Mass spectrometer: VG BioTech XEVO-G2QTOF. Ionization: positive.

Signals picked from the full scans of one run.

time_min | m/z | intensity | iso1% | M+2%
5.45 | 203.179 | 5.2e2 | - | -
5.46 | 487.195 | 9.0e2 | - | -
5.46 | 427.144 | 5.1e2 | - | -
5.46 | 608.152 | 4.4e2 | - | -
5.46 | 1171.353 | 7.7e2 | - | -
5.46 | 265.091 | 5.8e2 | - | -
5.46 | 174.074 | 4.6e2 | - | -
5.46 | 1170.334 | 8.7e2 | - | -
5.46 | 237.185 | 5.6e2 | - | -
5.46 | 138.135 | 5.5e2 | - | -
5.46 | 273.259 | 1.1e3 | 20 | -
5.46 | 145.049 | 7.2e2 | - | -
5.46 | 1133.347 | 4.3e2 | - | -
5.46 | 273.256 | 1.0e3 | - | -
5.47 | 259.081 | 1.2e3 | - | -
5.47 | 174.077 | 5.6e2 | - | -
5.47 | 163.060 | 5.5e2 | - | -
5.47 | 1133.324 | 5.2e2 | - | -
5.47 | 1071.379 | 8.4e2 | - | -
5.47 | 127.038 | 7.3e2 | - | -
5.47 | 495.289 | 5.3e2 | - | -
5.47 | 555.139 | 4.5e2 | - | -
5.47 | 487.200 | 8.0e2 | - | -
5.47 | 586.226 | 8.0e2 | - | -
5.47 | 557.141 | 6.0e2 | - | -
5.47 | 467.267 | 5.4e2 | - | -
5.47 | 263.162 | 4.7e2 | - | -
5.47 | 547.205 | 1.4e3 | - | -
5.47 | 1054.401 | 6.9e2 | - | -
5.47 | 1072.401 | 5.4e2 | - | -
5.48 | 237.183 | 5.7e2 | - | -
5.48 | 487.191 | 8.0e2 | 23 | -
5.48 | 1252.306 | 4.5e2 | - | -
5.48 | 499.198 | 1.2e3 | 34 | -
5.48 | 1171.343 | 5.5e2 | - | -
5.48 | 512.205 | 5.0e2 | - | -
5.49 | 1171.381 | 4.6e2 | - | -
5.49 | 1071.393 | 7.5e2 | 70 | -
5.49 | 586.229 | 5.9e2 | 51 | -
5.49 | 675.227 | 5.1e2 | 35 | -
5.49 | 547.209 | 1.1e3 | - | -
5.49 | 1252.335 | 4.8e2 | - | -
5.49 | 512.199 | 4.6e2 | - | -
5.50 | 645.274 | 4.6e2 | - | -
5.50 | 1054.375 | 7.9e2 | - | -
5.50 | 608.151 | 1.2e3 | - | -
5.50 | 499.196 | 1.2e3 | 33 | -
5.50 | 491.166 | 4.4e2 | - | -
5.50 | 565.219 | 9.7e2 | - | -
5.51 | 674.228 | 1.2e3 | - | -
5.51 | 628.159 | 6.6e2 | - | -
5.51 | 1170.322 | 5.6e2 | - | -
5.51 | 1252.313 | 5.5e2 | - | -
5.51 | 763.130 | 4.4e2 | - | -
5.51 | 497.213 | 4.4e2 | - | -
5.51 | 586.237 | 4.4e2 | 36 | -
5.51 | 763.122 | 5.8e2 | - | -
5.51 | 1154.347 | 6.5e2 | - | -
5.52 | 609.149 | 5.0e2 | - | -
5.52 | 1153.373 | 1.0e3 | - | -
5.52 | 525.279 | 4.8e2 | 31 | -
5.53 | 511.177 | 5.2e2 | - | -
5.53 | 586.219 | 5.2e2 | - | -
5.53 | 1170.339 | 6.1e2 | - | -
5.54 | 495.199 | 9.0e2 | - | -
5.54 | 630.276 | 6.9e2 | - | -
5.54 | 1251.313 | 6.4e2 | - | -
5.54 | 525.269 | 5.0e2 | - | -
5.54 | 763.132 | 5.2e2 | - | -
5.54 | 547.210 | 7.6e2 | - | -
5.55 | 1053.385 | 4.7e2 | - | -
5.55 | 634.303 | 4.6e2 | 41 | -
5.55 | 1133.329 | 1.2e3 | - | -
5.55 | 1153.320 | 5.7e2 | - | -
5.55 | 1135.327 | 4.8e2 | - | -
5.55 | 1170.378 | 4.5e2 | - | -
5.55 | 235.170 | 5.4e2 | - | -
5.55 | 483.219 | 5.2e2 | 21 | -
5.56 | 1250.297 | 8.9e2 | - | -
5.56 | 1036.365 | 5.0e2 | - | -
5.56 | 235.166 | 4.5e2 | - | -
5.56 | 419.131 | 6.2e2 | 20 | -
5.56 | 1152.346 | 1.4e3 | - | -
5.57 | 1134.340 | 6.5e2 | - | -
5.57 | 547.199 | 6.5e2 | 26 | -
5.57 | 1017.349 | 6.4e2 | - | -
5.57 | 483.223 | 5.2e2 | - | -
5.57 | 1134.317 | 4.9e2 | - | -
5.57 | 483.164 | 8.6e2 | - | -
5.57 | 546.215 | 6.6e2 | - | -
5.57 | 666.179 | 1.0e3 | - | -
5.57 | 603.190 | 4.4e2 | - | -
5.58 | 565.205 | 4.6e2 | - | -
5.58 | 1133.346 | 4.6e2 | - | -
5.58 | 546.196 | 7.0e2 | - | -
5.58 | 343.159 | 8.3e2 | - | -
5.59 | 674.214 | 8.2e2 | - | -
5.59 | 565.214 | 5.2e2 | - | -
5.59 | 483.174 | 6.3e2 | - | -
5.59 | 361.089 | 5.3e2 | - | -
5.60 | 203.178 | 4.6e2 | - | -
5.60 | 465.196 | 7.4e2 | - | -
5.60 | 643.274 | 8.5e2 | 52 | -
5.60 | 666.185 | 5.2e2 | 37 | -
5.60 | 529.205 | 1.4e3 | - | -
5.61 | 158.961 | 7.2e2 | - | -
5.61 | 546.207 | 4.7e2 | - | -
5.61 | 627.166 | 7.1e2 | - | -
5.61 | 579.185 | 1.1e3 | - | -
5.61 | 465.189 | 8.3e2 | - | -
5.62 | 465.200 | 4.5e2 | - | -
5.62 | 579.190 | 1.4e3 | 32 | -
5.62 | 620.284 | 5.6e2 | 34 | -
5.63 | 529.197 | 8.0e2 | - | -
5.63 | 675.235 | 1.0e3 | - | -
5.64 | 676.225 | 4.8e2 | - | -
5.64 | 1289.500 | 4.5e2 | - | -
5.65 | 1290.163 | 7.6e2 | - | -
5.66 | 1290.468 | 4.7e2 | - | -
5.66 | 771.239 | 4.6e2 | - | -
5.66 | 112.017 | 5.2e2 | - | -
5.66 | 1289.833 | 8.9e2 | - | -
5.67 | 1289.495 | 8.7e2 | - | -
5.67 | 492.178 | 6.2e2 | - | -
5.68 | 626.257 | 9.1e2 | 28 | -
5.68 | 481.192 | 5.5e2 | - | -
5.68 | 1290.143 | 4.5e2 | - | -
5.68 | 324.095 | 4.4e2 | - | -
5.68 | 481.180 | 7.0e2 | - | -
5.68 | 251.137 | 5.2e2 | - | -
5.69 | 545.212 | 7.6e2 | - | -
5.69 | 618.308 | 6.9e2 | - | -
5.69 | 638.308 | 5.6e2 | - | -
5.69 | 1290.491 | 4.6e2 | - | -
5.69 | 620.217 | 4.7e2 | - | -
5.69 | 626.247 | 8.6e2 | - | -
5.69 | 565.146 | 1.3e3 | - | -
5.69 | 512.186 | 5.0e2 | - | -
5.70 | 463.174 | 1.3e3 | - | -
5.70 | 572.249 | 6.2e2 | - | -
5.70 | 303.585 | 5.2e2 | - | -
5.70 | 493.187 | 4.9e2 | - | -
5.70 | 618.296 | 6.7e2 | 37 | -
5.70 | 595.177 | 4.9e2 | - | -
5.70 | 566.151 | 4.4e2 | - | -
5.70 | 465.187 | 6.7e2 | - | -
5.70 | 620.284 | 4.6e2 | - | -
5.71 | 311.575 | 4.7e2 | - | -
5.71 | 565.147 | 1.3e3 | - | -
5.71 | 493.183 | 7.1e2 | - | -
5.71 | 545.220 | 5.9e2 | - | -
5.71 | 333.085 | 6.2e2 | - | -
5.71 | 158.958 | 5.8e2 | - | -
5.71 | 550.211 | 4.7e2 | - | -
5.71 | 251.141 | 4.6e2 | - | -
5.71 | 300.653 | 4.5e2 | 39 | -
5.71 | 655.261 | 5.4e2 | - | -
5.71 | 625.237 | 5.2e2 | - | -
5.71 | 279.645 | 4.6e2 | - | -
5.71 | 618.307 | 1.1e3 | - | -
5.72 | 549.214 | 1.2e3 | - | -
5.72 | 567.148 | 4.5e2 | - | -
5.72 | 625.266 | 6.0e2 | - | -
5.72 | 251.136 | 4.6e2 | - | -
5.72 | 312.569 | 4.5e2 | - | -
5.74 | 771.249 | 8.2e2 | - | -
5.74 | 512.191 | 8.0e2 | - | -
5.74 | 111.019 | 9.9e2 | - | -
5.75 | 416.245 | 5.2e2 | - | -
5.75 | 717.296 | 1.3e3 | 58 | 21
5.75 | 771.242 | 8.0e2 | - | -
5.76 | 503.212 | 1.3e3 | - | -
5.76 | 449.234 | 1.4e3 | - | -
5.76 | 639.178 | 4.4e2 | - | -
5.77 | 672.214 | 9.2e2 | - | -
5.77 | 718.301 | 4.4e2 | - | -
5.77 | 548.201 | 5.7e2 | - | -
5.78 | 691.231 | 1.4e3 | - | -
5.78 | 714.217 | 7.0e2 | - | -
5.79 | 579.189 | 6.8e2 | - | -
5.79 | 771.243 | 4.9e2 | 56 | -
5.79 | 771.233 | 6.3e2 | 32 | -
5.79 | 541.208 | 6.8e2 | - | -
5.80 | 530.202 | 4.7e2 | - | -
5.80 | 585.182 | 5.2e2 | - | -
5.80 | 531.216 | 5.7e2 | 38 | -
5.80 | 493.187 | 4.4e2 | - | -
5.80 | 1039.406 | 4.5e2 | - | -
5.81 | 1039.378 | 5.7e2 | 59 | -
5.81 | 610.267 | 7.0e2 | - | -
5.81 | 548.205 | 6.0e2 | - | -
5.81 | 771.252 | 5.7e2 | - | -
5.81 | 1022.385 | 5.5e2 | - | -
5.81 | 674.234 | 5.6e2 | - | -
5.81 | 674.223 | 7.9e2 | 38 | -
5.81 | 642.272 | 4.4e2 | 49 | -
5.82 | 510.194 | 4.6e2 | - | -
5.82 | 1218.323 | 8.7e2 | - | -
5.82 | 1121.370 | 6.8e2 | - | -
5.82 | 513.198 | 6.3e2 | - | -
